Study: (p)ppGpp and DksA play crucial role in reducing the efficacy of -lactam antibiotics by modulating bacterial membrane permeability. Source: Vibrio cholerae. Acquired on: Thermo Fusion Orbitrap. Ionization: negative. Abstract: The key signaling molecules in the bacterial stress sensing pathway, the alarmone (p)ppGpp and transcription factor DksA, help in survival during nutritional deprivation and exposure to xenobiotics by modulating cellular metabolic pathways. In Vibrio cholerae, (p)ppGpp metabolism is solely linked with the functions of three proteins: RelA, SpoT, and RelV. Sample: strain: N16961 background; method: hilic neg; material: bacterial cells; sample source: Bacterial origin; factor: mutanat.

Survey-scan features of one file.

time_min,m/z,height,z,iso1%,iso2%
10.57,404.8123,5.9e3,-,-,-
10.60,326.1108,6.4e3,-,-,-
10.60,134.9444,6.2e3,-,-,-
10.60,420.2507,6.2e3,-,-,-
10.63,346.7887,1.2e4,-,-,-
10.66,115.0399,3.4e4,-,-,-
10.66,272.8381,6.2e3,-,-,-
10.66,86.0245,4.8e3,-,-,-
10.69,272.9135,6.3e3,-,-,-
10.69,320.7469,5.4e3,-,-,-
10.72,134.0471,3.8e4,-,-,-
10.78,87.0198,6.6e3,-,-,-
10.78,161.9445,5.7e3,-,-,-
10.81,125.9001,6.4e3,-,-,-
10.81,460.9153,5.9e3,-,-,-
10.84,132.0202,4.8e3,-,-,-
10.87,416.8989,4.9e3,-,-,-
10.90,180.8400,9.1e3,-,-,-
10.90,506.7480,6.0e3,-,-,-
10.90,178.9727,5.0e3,-,-,-
10.93,201.0255,3.8e4,-,-,-
10.93,530.7926,5.0e3,-,-,-
10.93,622.7493,5.0e3,-,-,-
10.95,127.0011,4.4e4,-,-,-
10.95,155.0713,6.0e3,-,-,-
10.98,346.8460,6.8e3,-,-,-
10.98,410.8263,5.7e3,-,-,-
10.98,452.8184,4.9e3,-,-,-
11.01,215.0328,5.2e3,-,-,-
11.04,122.0358,6.6e3,-,-,-
11.07,490.8574,1.3e4,-,-,-
11.07,123.0086,5.0e3,-,-,-
11.10,400.7579,5.2e3,-,-,-
11.13,442.8258,7.1e3,-,-,-
11.13,157.0518,6.1e3,-,-,-
11.13,580.7379,4.9e3,-,-,-
11.13,476.8626,4.7e3,-,-,-
11.16,127.0011,4.2e4,-,-,-
11.16,115.0399,3.8e4,-,-,-
11.16,360.8227,1.0e4,-,-,-
11.16,492.8368,7.4e3,-,-,-
11.16,120.0565,4.8e3,-,-,-
11.19,232.9791,5.2e3,-,-,-
11.25,125.8990,5.7e3,-,-,-
11.28,574.8399,5.8e3,-,-,-
11.31,662.7672,5.9e3,-,-,-
11.34,83.0249,2.9e4,-,-,-
11.37,82.0296,4.7e3,-,-,-
11.40,201.0255,4.1e4,-,-,-
11.40,162.9398,6.3e3,-,-,-
11.43,134.0471,3.6e4,-,-,-
11.43,522.7795,5.6e3,-,-,-
11.43,312.9268,5.1e3,-,-,-
11.46,157.0516,4.8e3,-,-,-
11.49,506.8054,6.9e3,-,-,-
11.49,322.8014,5.4e3,-,-,-
11.52,143.0712,3.6e4,-,-,-
11.52,134.9444,5.9e3,-,-,-
11.52,348.7862,5.0e3,-,-,-
11.57,180.8399,7.5e3,-,-,-
11.61,624.7464,5.1e3,-,-,-
11.63,588.8345,8.9e3,-,-,-
11.63,420.7213,4.8e3,-,-,-
11.66,110.8988,4.2e4,-,-,-
11.66,392.9378,1.3e4,-,-,-
11.66,572.8605,9.0e3,-,-,-
11.66,473.2184,4.8e3,-,-,-
11.69,127.0011,4.0e4,-,-,-
11.69,115.0399,3.7e4,-,-,-
11.69,286.8901,2.1e4,-,-,-
11.69,322.7442,5.6e3,-,-,-
11.69,129.0191,5.5e3,-,-,-
11.69,157.0511,4.8e3,-,-,-
11.72,210.9316,5.3e3,-,-,-
11.72,114.0559,5.3e3,-,-,-
11.72,290.9358,4.9e3,-,-,-
11.78,180.8400,8.9e3,-,-,-
11.87,157.0869,3.2e4,-,-,-
11.87,108.0204,5.3e3,-,-,-
11.87,199.0976,4.9e3,-,-,-
11.87,215.0328,4.8e3,-,-,-
11.96,240.7982,5.0e3,-,-,-
12.02,153.0304,4.9e3,-,-,-
12.05,127.0011,4.0e4,-,-,-
12.05,368.8358,2.9e4,-,-,-
12.08,159.1025,8.8e3,-,-,-
12.08,94.0296,5.2e3,-,-,-
12.08,378.9045,4.8e3,-,-,-
12.20,98.9667,5.6e4,-,-,-
12.20,145.0505,6.9e3,-,-,-
12.22,101.0242,4.7e4,-,-,-
12.22,588.7512,6.3e3,-,-,-
12.22,125.9001,5.8e3,-,-,-
12.22,330.8982,5.0e3,-,-,-
12.25,134.9444,5.6e3,-,-,-
12.28,248.8688,5.1e3,-,-,-
12.31,115.0399,3.5e4,-,-,-
12.31,334.8384,9.4e3,-,-,-
12.34,394.8784,9.5e3,-,-,-
12.34,144.0664,5.6e3,-,-,-
12.37,564.7899,9.3e3,-,-,-
12.37,380.8895,5.8e3,-,-,-
12.37,220.7929,4.7e3,-,-,-
12.40,129.0556,3.5e4,1,12,-
12.40,566.7696,5.2e3,-,-,-
12.40,312.9269,5.2e3,-,-,-
12.43,140.0351,5.0e3,-,-,-
12.46,157.0869,3.1e4,-,-,-
12.46,112.0232,5.8e3,-,-,-
12.46,136.9414,5.3e3,-,-,-
12.49,108.0208,4.9e3,-,-,-
12.52,78.9187,7.2e3,-,-,-
12.52,110.8999,5.0e3,-,-,-
12.55,98.9667,5.3e4,-,-,-
12.58,134.0471,3.8e4,-,-,-
12.58,484.8419,5.3e3,-,-,-
12.61,670.8378,6.9e3,-,-,-
12.61,326.1108,5.6e3,-,-,-
12.61,139.0512,5.5e3,-,-,-
12.61,117.9546,4.7e3,-,-,-
12.64,296.9013,1.3e4,-,-,-
12.78,278.9867,5.1e3,-,-,-
12.81,294.9032,4.9e4,1,7,-
12.84,151.0511,5.1e3,-,-,-
12.84,102.9566,4.9e3,-,-,-
12.87,566.7042,5.0e3,-,-,-
12.87,272.9135,4.8e3,-,-,-
12.90,372.8312,5.1e3,-,-,-
12.93,127.0011,4.2e4,-,-,-
12.93,241.1810,6.1e3,-,-,-
12.96,232.8374,4.9e3,-,-,-
13.04,157.0869,3.4e4,-,-,-
13.04,125.0355,1.0e4,-,-,-
13.04,164.0716,8.8e3,-,-,-
13.04,221.0667,5.0e3,-,-,-
13.07,127.0011,3.6e4,-,-,-
13.07,137.0242,9.7e3,-,-,-
13.10,134.0471,3.8e4,-,-,-
13.10,120.0565,4.9e3,-,-,-
13.13,135.0310,5.1e3,-,-,-
13.13,271.2281,4.8e3,-,-,-
13.22,132.9818,1.1e4,-,-,-
13.25,101.0242,4.8e4,-,-,-
13.25,473.2185,5.2e3,-,-,-
13.25,130.9572,5.1e3,-,-,-
13.28,143.0712,3.6e4,-,-,-
13.31,107.0249,6.3e3,-,-,-
13.31,382.8865,5.6e3,-,-,-
13.31,87.0198,4.8e3,-,-,-
13.34,127.0011,3.6e4,-,-,-
13.34,123.0086,6.5e3,-,-,-
13.34,123.0198,5.0e3,-,-,-
13.37,269.2124,2.3e4,-,-,-
13.37,167.0713,4.7e3,-,-,-
13.40,111.0086,4.8e3,-,-,-
13.46,127.0011,3.9e4,-,-,-
13.49,134.9436,3.8e4,-,-,-
13.49,119.0249,6.7e3,-,-,-
13.49,306.8534,4.7e3,-,-,-
13.52,134.0471,3.7e4,-,-,-
13.52,272.9697,5.0e3,-,-,-
13.55,236.9714,5.9e3,-,-,-
13.58,352.8677,4.9e3,-,-,-
13.67,376.9637,5.6e3,-,-,-
13.70,262.9553,5.6e3,-,-,-
13.73,184.9943,4.7e3,-,-,-
13.75,121.0405,5.6e3,-,-,-
13.75,352.2132,5.1e3,-,-,-
13.78,432.8728,8.8e3,-,-,-
13.78,460.7972,7.0e3,-,-,-
13.84,134.0471,3.9e4,-,-,-
13.84,662.7675,5.8e3,-,-,-
13.87,272.8381,4.9e3,-,-,-
13.93,98.9667,5.3e4,-,-,-
13.93,174.9924,3.8e4,-,-,-
13.93,566.7877,7.9e3,-,-,-
13.96,187.0975,8.0e3,-,-,-
13.96,169.0869,5.9e3,-,-,-
13.96,238.8011,4.8e3,-,-,-
14.01,218.0065,1.1e4,-,-,-
14.04,171.1026,3.4e4,-,-,-
14.07,566.7695,5.2e3,-,-,-
14.07,164.0352,4.8e3,-,-,-
14.07,177.0920,4.7e3,-,-,-
14.13,330.8981,5.5e3,-,-,-
14.16,384.8672,1.8e4,-,-,-
14.19,102.9566,5.5e3,-,-,-
14.22,157.0869,3.3e4,-,-,-
14.22,162.9398,5.9e3,-,-,-
14.22,416.8413,5.2e3,-,-,-
14.22,272.9697,4.8e3,-,-,-
14.25,360.9904,4.7e3,-,-,-
14.28,98.9667,4.9e4,-,-,-
14.28,173.0818,6.0e3,-,-,-
14.28,524.7714,5.4e3,-,-,-
14.28,604.7826,5.4e3,-,-,-
14.28,162.0771,4.8e3,-,-,-
14.31,101.0242,4.7e4,-,-,-
14.31,506.7479,5.6e3,-,-,-
14.31,208.9943,5.1e3,-,-,-
